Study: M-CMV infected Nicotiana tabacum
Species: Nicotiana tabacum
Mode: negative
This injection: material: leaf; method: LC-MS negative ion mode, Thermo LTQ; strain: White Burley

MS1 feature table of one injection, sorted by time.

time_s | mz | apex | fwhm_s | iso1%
188 | 869.5 | 1.6e3 | 4 | -
188 | 237.0 | 1.3e3 | 4 | -
188 | 566.9 | 1.3e3 | 2 | -
188 | 453.0 | 1.2e3 | 3 | -
188 | 447.6 | 1.1e3 | 2 | -
188 | 552.4 | 9.5e2 | 3 | -
188 | 775.2 | 7.1e2 | 4 | -
188 | 434.2 | 7.1e2 | 3 | -
188 | 423.2 | 6.7e2 | 12 | -
188 | 425.1 | 6.6e2 | 4 | -
188 | 410.2 | 6.2e2 | 4 | -
189 | 385.2 | 4.6e3 | 2 | -
189 | 206.9 | 2.7e3 | 3 | -
189 | 386.4 | 2.0e3 | 2 | -
189 | 449.1 | 1.6e3 | 3 | -
189 | 474.3 | 6.4e2 | 1 | -
189 | 631.9 | 6.3e2 | 5 | -
189 | 361.2 | 8.7e2 | 3 | -
189 | 428.2 | 7.5e2 | 5 | -
190 | 335.3 | 1.2e3 | 4 | -
190 | 529.0 | 6.6e2 | 3 | -
190 | 325.9 | 5.6e3 | 2 | -
190 | 507.0 | 4.7e3 | 2 | 33
190 | 511.1 | 3.5e3 | 2 | 30
190 | 305.9 | 3.4e3 | 2 | 31
190 | 754.1 | 3.4e3 | 2 | 45
190 | 752.1 | 3.1e3 | 2 | -
190 | 303.8 | 2.7e3 | 3 | -
190 | 756.1 | 2.1e3 | 1 | 40
190 | 526.3 | 1.8e3 | 4 | -
190 | 772.1 | 1.6e3 | 2 | 53
190 | 431.2 | 1.5e3 | 2 | -
190 | 766.1 | 1.5e3 | 2 | 58
190 | 996.8 | 1.5e3 | 1 | -
190 | 278.1 | 1.4e3 | 4 | -
190 | 316.0 | 1.3e3 | 5 | -
190 | 750.1 | 1.3e3 | 2 | -
190 | 774.0 | 1.1e3 | 5 | -
190 | 302.0 | 9.7e2 | 2 | -
190 | 300.1 | 9.4e2 | 2 | -
190 | 525.0 | 9.1e2 | 4 | -
190 | 366.3 | 7.7e2 | 5 | -
190 | 541.0 | 7.5e2 | 2 | -
190 | 792.3 | 6.4e2 | 2 | -
191 | 328.0 | 4.7e3 | 3 | -
191 | 327.1 | 2.5e3 | 2 | -
191 | 305.2 | 2.3e3 | 3 | -
191 | 768.1 | 2.0e3 | 2 | 55
191 | 770.1 | 1.9e3 | 2 | 39
191 | 287.9 | 1.8e3 | 3 | -
191 | 329.0 | 1.8e3 | 2 | -
191 | 303.2 | 1.6e3 | 3 | -
191 | 673.4 | 1.5e3 | 2 | 51
191 | 313.9 | 1.0e3 | 5 | -
191 | 939.4 | 9.2e2 | 3 | -
191 | 289.1 | 9.0e2 | 5 | -
191 | 424.2 | 7.4e2 | 7 | -
191 | 330.0 | 6.8e2 | 2 | -
191 | 381.6 | 2.0e3 | 3 | -
191 | 627.2 | 1.1e3 | 2 | 49
191 | 527.0 | 1.1e3 | 5 | -
191 | 709.3 | 1.0e3 | 3 | 39
191 | 543.1 | 9.3e2 | 4 | -
191 | 883.2 | 7.5e2 | 3 | -
191 | 805.6 | 7.0e2 | 2 | -
191 | 723.4 | 6.6e2 | 6 | -
191 | 383.0 | 6.4e2 | 5 | -
192 | 226.1 | 3.7e3 | 2 | -
192 | 725.4 | 2.6e3 | 2 | 50
192 | 228.1 | 1.8e3 | 3 | -
192 | 670.2 | 1.7e3 | 2 | -
192 | 350.2 | 1.5e3 | 3 | -
192 | 837.4 | 1.3e3 | 3 | 45
192 | 317.8 | 8.7e2 | 13 | -
192 | 405.4 | 8.5e2 | 9 | -
192 | 761.8 | 6.3e2 | 2 | -
192 | 839.4 | 6.2e2 | 3 | -
193 | 321.1 | 1.2e3 | 3 | -
193 | 525.8 | 1.2e3 | 6 | -
193 | 176.0 | 8.5e2 | 6 | -
193 | 577.3 | 7.1e2 | 3 | -
194 | 398.9 | 2.1e3 | 2 | -
194 | 275.1 | 1.4e3 | 2 | -
194 | 467.3 | 1.2e3 | 2 | -
194 | 618.3 | 9.3e2 | 5 | -
194 | 806.6 | 6.5e2 | 3 | -
194 | 596.7 | 1.2e3 | 4 | -
194 | 556.1 | 8.8e2 | 9 | -
194 | 982.4 | 6.5e2 | 5 | -
195 | 571.0 | 2.4e3 | 3 | 42
195 | 557.2 | 2.4e3 | 4 | 33
195 | 241.3 | 2.3e3 | 3 | -
195 | 387.2 | 2.1e3 | 4 | -
195 | 573.1 | 1.6e3 | 4 | 48
195 | 657.3 | 1.5e3 | 2 | -
195 | 720.5 | 1.5e3 | 3 | 36
195 | 693.4 | 1.0e3 | 4 | 53
195 | 578.9 | 8.2e2 | 4 | -
195 | 742.1 | 7.6e2 | 3 | -
195 | 853.7 | 7.0e2 | 5 | -
195 | 855.2 | 6.9e2 | 3 | -
195 | 612.3 | 6.9e2 | 3 | -
195 | 736.3 | 6.7e2 | 5 | -
195 | 597.6 | 2.2e3 | 3 | -
195 | 596.6 | 1.8e3 | 6 | -
195 | 595.2 | 8.8e2 | 6 | -
196 | 413.3 | 5.3e3 | 2 | -
196 | 815.3 | 1.1e3 | 3 | 33
196 | 456.5 | 7.7e2 | 7 | -
196 | 450.3 | 7.4e2 | 4 | -
196 | 382.1 | 2.5e3 | 2 | -
196 | 451.3 | 2.3e3 | 2 | 32
196 | 160.3 | 2.0e3 | 14 | -
196 | 731.3 | 1.9e3 | 3 | 46
196 | 373.1 | 1.8e3 | 2 | -
196 | 357.1 | 1.3e3 | 5 | -
196 | 585.0 | 1.1e3 | 2 | -
196 | 595.7 | 8.5e2 | 6 | -
196 | 816.6 | 7.9e2 | 2 | -
196 | 639.6 | 7.2e2 | 6 | -
197 | 670.3 | 2.8e3 | 3 | 65
197 | 381.2 | 2.6e3 | 2 | -
197 | 669.6 | 7.4e2 | 3 | -
197 | 501.9 | 6.4e2 | 7 | -
197 | 258.3 | 6.4e2 | 4 | -
197 | 342.2 | 8.0e2 | 2 | -
197 | 402.9 | 6.4e2 | 2 | -
198 | 907.3 | 1.1e3 | 2 | 46
198 | 383.2 | 1.0e3 | 5 | -
198 | 414.2 | 8.6e2 | 6 | -
198 | 264.3 | 8.5e2 | 6 | -
198 | 514.5 | 7.8e2 | 4 | 40
198 | 435.4 | 7.7e2 | 6 | -
198 | 273.0 | 6.3e2 | 6 | -
198 | 672.3 | 7.0e2 | 12 | -
199 | 519.0 | 4.9e3 | 2 | 23
199 | 475.3 | 3.0e3 | 2 | -
199 | 871.4 | 2.0e3 | 5 | 62
199 | 562.7 | 1.2e3 | 1 | -
199 | 522.1 | 1.1e3 | 6 | -
199 | 580.4 | 1.0e3 | 2 | -
199 | 194.2 | 8.9e2 | 12 | -
199 | 586.3 | 8.5e2 | 4 | -
199 | 339.2 | 8.1e2 | 2 | -
199 | 353.2 | 6.6e2 | 5 | -
199 | 502.8 | 6.3e2 | 8 | -
199 | 521.1 | 5.4e3 | 3 | 37
199 | 381.2 | 2.9e3 | 2 | -
199 | 417.3 | 2.6e3 | 2 | -
199 | 805.4 | 2.4e3 | 2 | 49
199 | 518.4 | 1.6e3 | 2 | -
199 | 317.3 | 1.5e3 | 4 | -
199 | 652.3 | 9.5e2 | 3 | -
199 | 174.1 | 7.7e2 | 20 | -
199 | 319.6 | 7.4e2 | 7 | -
200 | 837.3 | 4.1e3 | 3 | 38
200 | 681.0 | 1.5e3 | 2 | -
200 | 279.2 | 1.2e3 | 10 | -
200 | 429.0 | 1.1e3 | 3 | -
200 | 421.2 | 7.2e2 | 5 | -
200 | 859.2 | 6.2e2 | 3 | -
200 | 803.1 | 5.5e3 | 2 | 46
200 | 401.0 | 1.7e3 | 2 | -
200 | 236.2 | 1.0e3 | 7 | -
200 | 271.2 | 9.0e2 | 6 | -
200 | 540.3 | 8.2e2 | 2 | 57
200 | 330.2 | 7.2e2 | 6 | -
200 | 455.2 | 7.2e2 | 3 | -
200 | 802.4 | 8.1e2 | 3 | -
201 | 415.3 | 2.4e3 | 2 | 35
201 | 443.2 | 7.6e2 | 3 | -
201 | 646.3 | 6.4e2 | 3 | -
201 | 449.4 | 6.2e2 | 2 | -
201 | 577.4 | 1.3e3 | 3 | -
201 | 605.0 | 9.5e2 | 4 | -
201 | 720.4 | 6.5e2 | 2 | -
201 | 819.5 | 6.3e2 | 4 | -
202 | 441.3 | 1.9e3 | 2 | 38
202 | 215.0 | 1.5e3 | 3 | -
202 | 465.2 | 1.3e3 | 4 | 38
202 | 577.1 | 1.3e3 | 3 | -
202 | 578.0 | 9.9e2 | 9 | -
202 | 592.3 | 9.5e2 | 4 | -
202 | 249.1 | 2.3e3 | 3 | -
202 | 208.1 | 2.1e3 | 2 | -
202 | 250.3 | 2.0e3 | 3 | -
202 | 272.6 | 8.8e2 | 4 | -
202 | 325.1 | 6.4e2 | 7 | -
203 | 254.5 | 3.3e3 | 24 | -
203 | 197.1 | 1.5e3 | 11 | -
203 | 521.0 | 1.4e3 | 2 | -
203 | 265.3 | 9.0e2 | 5 | -
203 | 359.1 | 7.2e2 | 8 | -
203 | 647.5 | 7.0e2 | 4 | -
203 | 388.3 | 6.8e2 | 8 | -
203 | 306.2 | 6.7e2 | 14 | -
203 | 855.3 | 6.6e2 | 3 | -
203 | 513.6 | 6.4e2 | 6 | -
203 | 507.3 | 6.3e2 | 7 | -
203 | 431.0 | 2.6e3 | 2 | 28
